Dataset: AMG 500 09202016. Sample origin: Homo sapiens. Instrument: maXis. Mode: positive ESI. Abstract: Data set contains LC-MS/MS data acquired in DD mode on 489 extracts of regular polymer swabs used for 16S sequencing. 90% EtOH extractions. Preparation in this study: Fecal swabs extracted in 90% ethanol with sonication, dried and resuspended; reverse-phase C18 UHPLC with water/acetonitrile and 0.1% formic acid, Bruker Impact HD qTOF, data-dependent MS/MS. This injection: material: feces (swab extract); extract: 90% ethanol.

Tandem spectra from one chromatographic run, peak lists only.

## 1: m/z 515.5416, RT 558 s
m/z (Th)	norm. int.
143.0516	100
89.0279	19
329.2988	12
161.0677	11
115.0521	9
91.0240	5
177.0066	5
179.0853	4
144.0558	3
227.2614	3
512.6036	3
513.4364	3

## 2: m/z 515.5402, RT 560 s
m/z (Th)	norm. int.
143.0511	100
89.0271	19
161.0658	16
329.2964	13
115.0485	9
133.0673	5

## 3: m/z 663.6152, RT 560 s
m/z (Th)	norm. int.
495.3870	100
663.6163	98
607.5369	94
439.3126	91
383.2359	54
327.1565	52
608.5443	48
551.4647	42
440.3075	22
496.3852	21
328.1628	19
552.4632	14
147.1533	12
251.1094	11

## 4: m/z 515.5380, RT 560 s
m/z (Th)	norm. int.
143.0508	100
89.0262	21
161.0661	16
329.2969	9
115.0482	6
144.0547	5
145.0541	4

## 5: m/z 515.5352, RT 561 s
m/z (Th)	norm. int.
143.0499	100
89.0266	21
329.2974	12
115.0487	11
161.0671	9
144.0530	6

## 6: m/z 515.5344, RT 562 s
m/z (Th)	norm. int.
143.0493	100
89.0257	18
329.2925	17
161.0647	9
115.0481	7
144.0544	6
330.2942	4

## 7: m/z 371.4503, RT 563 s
m/z (Th)	norm. int.
371.4490	100
95.1083	76
109.1254	45
81.0897	35
135.1510	35
163.1855	31
147.1500	26
203.2222	24
247.3007	23
137.1676	20
149.1639	18
177.2026	17
219.2617	16
150.1697	15

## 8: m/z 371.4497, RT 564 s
m/z (Th)	norm. int.
95.1072	100
371.4551	57
81.0894	49
135.1455	42
151.1834	35
163.1847	27
149.1659	24
245.2861	23
261.3134	21
273.3281	21
97.1218	20
203.2242	19
217.2455	19
109.1265	19

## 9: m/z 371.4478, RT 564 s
m/z (Th)	norm. int.
371.4491	100
95.1048	58
203.2198	42
163.1832	41
191.2213	39
123.1438	38
109.1263	36
149.1652	35
151.1802	33
177.2008	27
137.1656	25
189.2065	21
231.2642	20
121.1272	19

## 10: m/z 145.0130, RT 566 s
m/z (Th)	norm. int.
121.9923	100

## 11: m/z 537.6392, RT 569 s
m/z (Th)	norm. int.
282.3350	100
299.3654	52
281.3498	32
537.6389	32
283.3384	29
300.3694	11
254.3038	4
310.3768	4
284.3420	3
271.3265	3

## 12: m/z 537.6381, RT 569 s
m/z (Th)	norm. int.
282.3327	100
299.3630	48
537.6366	44
281.3460	22
283.3369	12
300.3644	5

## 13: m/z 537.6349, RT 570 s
m/z (Th)	norm. int.
282.3331	100
299.3655	33
537.6393	25
283.3377	15
281.3489	8
300.3638	4

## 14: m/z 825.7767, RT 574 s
m/z (Th)	norm. int.
825.7762	100
283.3107	7
284.3162	6
285.3135	2
312.3494	1
821.8030	1
822.8568	1
822.8055	1
679.5531	1
569.5118	1
822.6313	1
821.5461	1
823.2756	1
814.1402	1

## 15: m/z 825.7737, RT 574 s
m/z (Th)	norm. int.
825.7723	100
283.3141	3
284.3146	3
312.3459	1
822.7619	1
309.3299	1
569.5080	1
672.7565	1
821.2694	1
821.8551	1
821.8083	1
822.8289	1
568.1329	1
823.9228	1

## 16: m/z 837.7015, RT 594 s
m/z (Th)	norm. int.
837.6999	100
311.3044	4
312.3102	3
834.7577	2
833.7466	2
553.4158	1
313.3061	1
135.1250	1
465.3646	1
314.3179	1
825.6184	1
836.0942	1
89.0602	1
225.1536	1

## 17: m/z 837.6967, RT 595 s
m/z (Th)	norm. int.
837.6965	100
311.3062	4
312.3079	3
833.7399	2
553.4215	1
834.7449	1
313.3109	1
793.6820	1

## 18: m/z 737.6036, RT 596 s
m/z (Th)	norm. int.
737.6039	100
283.2781	3
735.4599	2
481.3596	2
284.2728	1
255.2318	1
735.5034	1
184.0808	1
235.2134	1
79.0539	1
426.4183	1
735.6749	1
601.3939	1
135.1195	1

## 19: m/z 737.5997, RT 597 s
m/z (Th)	norm. int.
737.5978	100
735.4379	3
735.4795	3
735.6164	2
314.2918	2
123.1672	1
229.1944	1
440.4002	1
720.7610	1
326.3102	1
482.3555	1
311.3066	1
340.2971	1
118.0969	1

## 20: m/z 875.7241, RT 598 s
m/z (Th)	norm. int.
311.2978	100
283.2661	100
312.3015	20
284.2709	17

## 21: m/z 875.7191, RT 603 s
m/z (Th)	norm. int.
283.2639	100
311.2967	86
312.2999	21
284.2668	18
313.2994	3

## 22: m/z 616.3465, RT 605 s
m/z (Th)	norm. int.
286.0701	100
243.0271	17
109.0308	14
268.0627	10
207.0043	8
225.0145	6
227.2034	5
103.0382	5
242.8557	5
90.9773	4
224.9679	4
555.2876	4
598.3405	4
239.2425	4

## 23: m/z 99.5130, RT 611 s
m/z (Th)	norm. int.
97.0114	100
88.0057	82
98.0073	58
87.0032	45
89.0031	31

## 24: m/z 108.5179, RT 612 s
m/z (Th)	norm. int.
97.0120	100
106.0148	88
87.0066	77
96.0088	71
98.0156	70
85.0071	33
88.0049	33
107.0136	27
85.9368	24
86.0071	22
98.9377	18
97.0783	8

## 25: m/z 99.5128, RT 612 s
m/z (Th)	norm. int.
97.0099	100
96.0097	38
88.0053	18
98.0070	11
87.0047	7
89.0017	4

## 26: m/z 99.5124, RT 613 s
m/z (Th)	norm. int.
97.0103	100
87.0053	92
96.0080	75
88.0046	39
98.0077	20
77.9970	8
96.9252	5
93.0844	3

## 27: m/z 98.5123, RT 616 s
m/z (Th)	norm. int.
96.0094	100
87.0049	81
97.0097	36
88.0044	18
95.0096	9
86.0085	5
84.0035	5
77.9969	4
90.9458	3

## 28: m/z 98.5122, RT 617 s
m/z (Th)	norm. int.
96.0085	100
87.0044	89
97.0085	31
95.0107	7
90.9478	6
89.0122	6
88.9217	6

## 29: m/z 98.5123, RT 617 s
m/z (Th)	norm. int.
96.0103	100
87.0044	76
97.0090	17
95.0101	13
90.8950	9
92.9899	9
90.9531	6
95.9830	6
88.9511	4
87.0528	3

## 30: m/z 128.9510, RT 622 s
m/z (Th)	norm. int.
114.9736	100
128.9544	70
104.9499	15
116.9856	8
